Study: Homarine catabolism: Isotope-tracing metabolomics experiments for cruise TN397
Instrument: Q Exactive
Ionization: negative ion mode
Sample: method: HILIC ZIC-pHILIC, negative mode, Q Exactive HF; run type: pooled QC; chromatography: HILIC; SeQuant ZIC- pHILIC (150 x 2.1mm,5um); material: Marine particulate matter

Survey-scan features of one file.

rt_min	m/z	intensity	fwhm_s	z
4.45	200.0573	1.8e5	6	-
4.45	176.0572	1.8e5	5	-
4.45	137.0710	1.8e5	5	-
4.45	96.0080	1.7e5	4	-
4.45	156.0558	1.7e5	16	-
4.45	95.0603	1.7e5	26	-
4.45	228.0888	1.7e5	4	-
4.45	243.0998	1.6e5	7	-
4.45	100.0393	1.6e5	39	-
4.45	227.1049	1.6e5	5	-
4.45	93.0447	1.6e5	6	-
4.45	241.0841	1.6e5	5	-
4.45	180.0772	1.5e5	6	-
4.45	196.0625	1.5e5	5	-
4.45	164.0571	1.5e5	6	-
4.45	125.0710	1.5e5	5	-
4.45	176.0935	1.5e5	8	-
4.45	203.0933	1.3e5	14	-
4.45	85.0396	1.3e5	10	-
4.45	187.0733	1.2e5	8	-
4.45	115.0502	1.2e5	21	-
4.45	211.0735	1.1e5	13	-
4.45	101.0345	1.0e5	25	-
4.45	95.9749	1.0e5	10	-
4.45	170.0465	9.8e4	21	-
4.45	96.0192	9.6e4	8	-
4.45	99.0552	9.2e4	34	-
4.45	85.0031	8.8e4	16	-
4.45	224.0940	8.7e4	6	-
4.45	129.0297	6.1e4	22	-
4.45	239.1129	5.7e4	28	-
4.48	187.0981	6.3e4	12	-
4.53	114.9351	1.2e5	26	-
4.53	117.0195	1.2e5	9	-
4.54	164.0709	5.1e5	20	-
4.57	91.0389	6.1e4	49	-
4.59	106.0968	7.6e4	8	-
4.59	182.0465	6.4e4	5	-
4.61	238.1276	6.5e4	28	-
4.62	170.9961	7.0e4	14	-
4.62	222.9699	4.9e4	22	-
4.62	117.0545	4.8e4	8	-
4.64	248.7663	1.1e5	11	-
4.64	336.3275	7.5e4	24	-
4.64	94.9307	6.7e4	7	-
4.64	115.0057	6.2e4	21	-
4.65	68.0242	1.1e5	17	-
4.65	157.0114	6.1e4	6	-
4.65	115.0026	5.6e4	13	-
4.65	95.0276	5.1e4	8	-
4.67	249.1781	8.5e4	10	-
4.67	78.9657	6.2e4	7	-
4.67	212.2362	5.7e4	7	-
4.67	117.0190	5.5e4	17	-
4.67	189.0889	5.3e4	11	-
4.67	152.0821	5.1e4	10	-
4.68	79.9562	1.2e5	41	-
4.68	248.9002	4.9e4	12	-
4.70	134.0461	2.2e5	6	-
4.70	93.0195	8.7e4	20	-
4.70	211.9118	6.8e4	10	-
4.70	105.9824	6.8e4	10	-
4.71	249.9701	2.2e5	286	-
4.71	96.0192	5.7e4	17	-
4.71	228.0697	5.3e4	5	-
4.71	126.9040	4.8e4	5	-
4.73	173.0460	1.9e5	5	-
4.73	213.0890	1.5e5	5	-
4.73	142.0401	1.4e5	51	-
4.73	178.0728	1.0e5	7	-
4.73	169.0513	8.8e4	23	-
4.73	96.0443	8.2e4	19	-
4.73	134.0543	7.1e4	19	-
4.73	114.0549	6.2e4	15	-
4.73	110.0368	5.8e4	7	-
4.73	124.0586	5.4e4	11	-
4.74	84.0272	1.4e5	6	-
4.74	82.9598	8.8e4	98	-
4.74	126.0299	8.4e4	12	-
4.74	139.0615	8.3e4	10	-
4.74	61.0037	7.1e4	8	-
4.74	191.0566	6.6e4	5	-
4.74	123.0301	5.8e4	14	-
4.76	87.0440	4.2e5	48	-
4.76	61.0360	1.2e5	16	-
4.76	99.0076	4.9e4	8	-
4.77	293.1762	8.0e4	80	-
4.77	172.1212	5.8e4	19	-
4.79	221.1544	6.2e4	31	-
4.80	227.1048	4.5e4	5	-
4.82	214.0801	1.2e5	20	-
4.82	114.9350	8.1e4	5	-
4.82	154.9466	6.6e4	11	-
4.86	94.9307	8.3e4	33	-
4.86	61.9695	7.9e4	5	-
4.86	211.9120	6.9e4	6	-
4.86	212.2351	5.3e4	5	-
4.88	248.7662	1.2e5	34	-
4.88	105.9824	9.3e4	5	-
4.88	101.0344	9.2e4	5	-
4.88	93.0276	9.1e4	114	-
4.88	106.0971	6.4e4	5	-
4.88	119.0478	5.6e4	6	-
4.88	200.0572	5.5e4	12	-
4.88	158.0351	5.2e4	14	-
4.88	149.0540	5.0e4	6	-
4.88	92.0130	4.8e4	6	-
4.89	78.9177	7.3e4	48	-
4.89	132.0386	6.0e4	12	-
4.89	211.0735	5.8e4	6	-
4.91	100.0029	6.4e4	37	-
4.92	76.9868	5.5e5	10	-
4.92	150.0299	8.3e4	12	-
4.92	99.0553	6.1e4	20	-
4.94	61.0021	1.8e5	15	-
4.95	76.0028	1.8e5	17	-
4.95	122.0539	5.2e4	7	-
4.95	115.0138	4.8e4	10	-
4.97	117.0195	1.0e5	7	-
4.98	103.0389	8.0e4	27	-
4.98	129.0547	5.1e4	25	-
4.98	132.0193	4.8e4	15	-
5.00	221.1544	6.1e4	15	-
5.00	178.0615	5.5e4	12	-
5.00	154.9465	4.6e4	14	-
5.01	238.1274	6.6e4	7	-
5.03	108.0444	5.2e4	15	-
5.03	193.0727	4.7e4	4	-
5.05	115.0057	5.6e4	11	-
5.06	207.0658	8.8e4	29	-
5.06	77.9685	5.8e4	7	-
5.08	199.1699	6.7e4	75	-
5.08	473.2823	5.6e4	6	-
5.09	235.1212	1.1e5	51	-
5.09	266.0896	1.1e5	12	-
5.11	157.0114	5.9e4	8	-
5.11	222.9696	4.6e4	5	-
5.12	135.0433	8.0e4	15	-
5.12	176.0935	6.0e4	5	-
5.12	92.0130	5.6e4	5	-
5.15	87.0076	1.4e5	88	-
5.15	229.0842	6.9e4	5	-
5.15	131.0434	6.9e4	26	-
5.15	159.0304	5.9e4	17	-
5.17	123.0665	2.8e5	10	-
5.17	133.0397	2.3e5	11	-
5.17	148.0620	2.2e5	9	-
5.17	107.0369	2.1e5	22	-
5.17	119.0604	1.9e5	36	-
5.17	112.0505	1.8e5	7	-
5.17	152.0457	1.7e5	9	-
5.17	135.0554	1.6e5	23	-
5.17	133.0590	1.3e5	12	-
5.17	114.9352	1.2e5	108	-
5.17	147.0303	1.2e5	9	-
5.17	211.0734	1.1e5	15	-
5.17	154.0613	1.0e5	10	-
5.17	110.0712	9.8e4	12	-
5.17	176.0571	9.7e4	5	-
5.17	137.0710	8.3e4	8	-
5.17	178.0615	8.3e4	8	-
5.17	169.0512	8.3e4	28	-
5.17	205.0725	8.1e4	9	-
5.17	178.0726	7.5e4	8	-
5.17	78.9177	7.5e4	70	-
5.17	237.0891	7.5e4	10	-
5.17	82.9598	7.3e4	4	-
5.17	119.0349	7.3e4	10	-
5.17	230.1046	7.0e4	11	-
5.17	103.0290	6.8e4	10	-
5.17	137.0539	6.4e4	8	-
5.17	191.0569	6.2e4	26	-
5.17	170.0464	5.5e4	19	-
5.17	108.0322	5.5e4	6	-
5.17	124.0587	5.1e4	8	-
5.17	139.0616	4.9e4	7	-
5.18	158.0544	6.6e4	4	-
5.18	151.0505	4.6e4	9	-
5.20	139.9372	1.0e5	87	-
5.20	91.0389	7.2e4	38	-
5.20	107.0603	4.9e4	7	-
5.21	214.0802	1.2e5	52	-
5.21	129.0449	4.8e4	7	-
5.23	117.0196	9.8e4	15	-
5.23	85.0031	5.3e4	7	-
5.24	136.9475	7.6e4	32	-
5.24	106.0968	6.5e4	24	-
5.26	105.9824	9.1e4	27	-
5.26	136.0587	8.8e4	14	-
5.26	249.1777	7.8e4	36	-
5.26	211.9120	6.8e4	22	-
5.26	227.1047	6.6e4	15	-
5.26	311.1689	6.1e4	17	-
5.26	116.9334	5.6e4	81	-
5.27	95.0278	5.9e4	11	-
5.29	117.0194	6.0e4	6	-
5.32	256.2363	1.7e5	106	-
5.32	170.9962	1.1e5	8	-
5.32	218.1045	5.2e4	25	-
5.33	74.9896	7.9e4	6	-
5.35	134.0543	7.2e4	5	-
5.37	68.0242	1.0e5	36	-
5.37	93.0195	9.4e4	21	-
5.37	176.0571	7.8e4	25	-
5.37	66.0166	6.7e4	8	-
5.37	112.0141	6.4e4	75	-
5.37	115.0138	6.2e4	13	-
5.37	61.0430	6.2e4	7	-
5.37	221.1545	5.9e4	11	-
5.37	123.0301	5.8e4	7	-
5.37	61.0104	5.7e4	16	-
5.40	110.0236	7.4e4	37	-
5.40	182.0466	5.7e4	4	-
5.41	116.9274	1.8e5	43	-
5.41	213.0890	1.1e5	13	-
5.41	117.0194	9.9e4	10	-
5.41	201.0889	9.2e4	28	-
5.41	94.0035	8.7e4	20	-
5.41	215.1046	6.4e4	9	-
5.43	82.9598	8.4e4	27	-
5.43	115.0057	6.3e4	39	-
5.44	158.0074	3.3e5	509	-
5.47	115.0753	2.5e5	40	-
5.47	135.9700	9.3e4	41	-
5.47	124.0779	4.5e4	24	-
5.49	96.9763	4.1e5	92	-
5.50	61.9981	1.5e5	265	-
5.50	83.0433	9.5e4	7	-
5.50	237.0891	5.6e4	9	-
5.50	122.0237	4.5e4	6	-
5.52	171.1383	8.5e4	10	-
5.52	228.0696	5.7e4	24	-
5.54	165.0186	5.9e4	5	-
5.54	119.0478	5.2e4	13	-
5.55	99.0552	9.0e4	20	-
5.55	203.0933	6.0e4	8	-
5.57	152.0014	1.1e5	41	-
5.57	117.0196	9.8e4	7	-
5.57	211.9120	7.3e4	11	-
5.57	227.2016	6.2e4	17	-
5.57	157.0113	6.1e4	33	-
5.57	170.0464	5.3e4	8	-
5.58	126.0299	8.3e4	29	-
5.58	150.0299	7.9e4	52	-
5.58	164.0569	6.8e4	12	-
5.58	191.0566	5.6e4	9	-
5.58	159.0302	5.3e4	12	-
5.58	152.0821	4.8e4	8	-
5.61	210.0591	2.0e5	35	-
5.61	61.0368	1.1e5	8	-
5.63	140.9853	1.0e5	40	-
5.64	134.0462	2.0e5	5	-
5.66	235.9535	6.0e4	5	-
5.67	73.0157	1.4e5	6	-
5.67	76.0028	1.3e5	22	-
5.67	121.0590	7.8e4	37	-
5.67	115.0137	6.2e4	26	-
5.67	178.0615	6.0e4	9	-
5.67	134.0543	5.7e4	7	-
5.67	129.0547	4.7e4	23	-
5.67	218.0678	4.6e4	8	-
5.69	76.9868	3.9e5	5	-
5.69	134.0462	2.1e5	15	-
5.69	61.0270	1.1e5	85	-
5.69	137.0710	6.9e4	25	-
5.69	189.0887	5.9e4	22	-
5.70	172.9572	2.6e5	50	-
5.70	123.0301	4.8e4	9	-
5.72	178.0728	4.7e4	13	-
5.73	137.0540	6.3e4	17	-
5.75	61.0006	5.2e5	48	-
5.75	159.0767	9.8e4	47	-
5.76	93.0002	7.1e4	11	-
5.76	78.9656	6.9e4	27	-
5.76	147.0554	6.3e4	17	-
5.76	79.9562	4.9e4	11	-
5.78	110.0236	8.5e4	33	-
5.78	227.2017	5.4e4	5	-
5.79	117.0193	9.4e4	6	-
5.79	96.0192	7.8e4	64	-
5.79	149.0540	7.8e4	22	-
5.79	77.9684	7.3e4	49	-
5.81	239.1399	7.7e4	25	-
5.81	117.0910	7.5e4	12	-
5.82	154.9465	8.3e4	48	-
5.82	235.9534	5.8e4	9	-
5.84	136.9474	4.5e4	20	-
5.85	248.7656	6.8e4	6	-
5.87	196.0624	8.9e4	71	-
5.87	238.1276	7.1e4	44	-
5.87	122.0542	6.3e4	13	-
5.87	116.0342	6.2e4	40	-
5.87	132.0386	6.0e4	10	-
5.87	223.0734	5.7e4	18	-
5.87	148.0701	5.6e4	7	-
5.87	99.0552	5.5e4	20	-
5.87	199.0619	4.8e4	9	-
5.89	213.0734	1.1e5	7	-
5.89	180.0772	4.5e4	14	-
5.92	214.0811	1.0e5	14	-
5.92	311.1690	5.7e4	15	-
5.92	187.0980	4.7e4	7	-
5.93	96.0443	5.7e4	23	-
5.95	122.0349	5.7e5	35	-
5.95	139.0614	7.4e4	19	-
5.95	131.0434	6.6e4	8	-
5.96	93.0447	8.6e4	15	-
5.96	229.0842	7.6e4	7	-
5.96	92.0259	6.7e4	12	-
5.96	243.0999	6.3e4	19	-
5.96	129.0298	5.5e4	15	-
5.96	110.0712	5.4e4	23	-
5.96	132.0193	5.3e4	12	-
5.96	193.0725	5.2e4	17	-
5.96	172.0702	4.9e4	7	-
5.98	79.0290	1.4e5	5	-
5.98	185.0826	1.2e5	16	-
5.98	94.0035	8.1e4	5	-
5.98	119.0478	6.3e4	16	-
5.98	78.9656	6.1e4	5	-
5.98	171.1383	6.0e4	43	-
5.98	158.0544	5.7e4	8	-
5.98	126.0662	5.6e4	7	-
5.99	61.0013	2.7e5	16	-
5.99	237.0892	5.0e4	11	-
6.01	178.0616	6.7e4	16	-
6.04	152.0378	1.3e5	11	-
6.05	117.0545	5.1e4	15	-
6.07	221.1545	7.8e4	10	-
6.07	134.0544	4.7e4	6	-
6.10	189.0888	4.7e4	5	-
6.11	117.0194	8.5e4	5	-
6.11	77.9684	5.6e4	25	-
6.11	141.0296	5.5e4	7	-
6.11	200.0573	5.1e4	6	-
6.13	91.0389	4.3e5	17	-
6.14	78.9656	4.9e4	11	-
6.14	227.2015	4.6e4	8	-
6.16	131.0434	7.2e4	23	-
6.16	228.0695	5.4e4	19	-
6.16	215.0094	4.7e4	12	-
6.17	293.1763	5.5e4	7	-
6.19	239.1399	7.6e4	81	-
6.19	165.0186	5.5e4	38	-
6.22	172.0702	4.4e4	11	-
6.25	136.0394	2.6e5	21	-
6.25	179.0568	2.2e5	4	-
6.25	187.0619	2.0e5	18	-
6.25	164.0458	1.5e5	6	-
6.25	117.0195	1.3e5	6	-
6.25	68.0242	1.1e5	15	-
6.25	228.0887	1.1e5	13	-
6.25	119.0349	1.1e5	41	-
6.25	148.0701	8.4e4	4	-
6.25	218.1047	8.2e4	17	-
6.25	110.0712	8.2e4	17	-
6.25	151.0504	7.5e4	12	-
6.25	95.0682	7.2e4	15	-
6.25	227.1047	7.2e4	14	-
6.25	83.0433	6.9e4	7	-
6.25	177.0411	6.8e4	6	-
6.25	99.0552	6.2e4	4	-
6.25	126.0663	6.1e4	10	-
6.25	178.0727	6.0e4	14	-
6.25	182.0466	5.9e4	6	-
6.25	157.0113	5.9e4	21	-
6.25	176.0935	5.5e4	8	-
6.25	257.1157	5.4e4	7	-
6.25	137.0710	5.3e4	5	-
6.27	115.0138	5.3e4	17	-
6.28	149.0541	6.3e4	12	-
6.30	214.0806	9.7e4	21	-
6.31	172.0067	2.8e5	15	-
6.31	115.0390	9.7e4	48	-
6.31	251.0786	8.7e4	27	-
6.34	76.9868	4.4e5	12	-
6.34	117.0197	1.7e5	8	-
6.34	96.0192	7.3e4	27	-
6.34	97.0032	7.1e4	10	-
6.34	134.0543	7.0e4	10	-
6.34	205.0726	6.4e4	14	-
6.34	125.0710	6.0e4	11	-
6.37	200.0573	5.8e4	5	-
6.39	79.9561	3.5e5	8	-
6.39	106.9797	3.2e5	6	-
6.39	125.9898	1.8e5	7	-
6.39	122.9746	7.7e4	21	-
6.39	93.0194	7.1e4	33	-
6.39	336.0796	7.1e4	13	-
6.39	224.0941	5.3e4	6	-
6.39	122.0237	5.2e4	27	-
6.40	115.0053	6.7e4	16	-
6.42	61.0011	4.0e5	6	-
6.45	159.0292	1.6e5	17	-
6.45	248.7661	6.9e4	6	-
6.45	103.0290	6.4e4	13	-
6.45	249.1777	6.0e4	5	-
6.45	211.9120	6.0e4	5	-
6.45	171.1384	5.1e4	7	-
6.46	238.1275	5.3e4	15	-
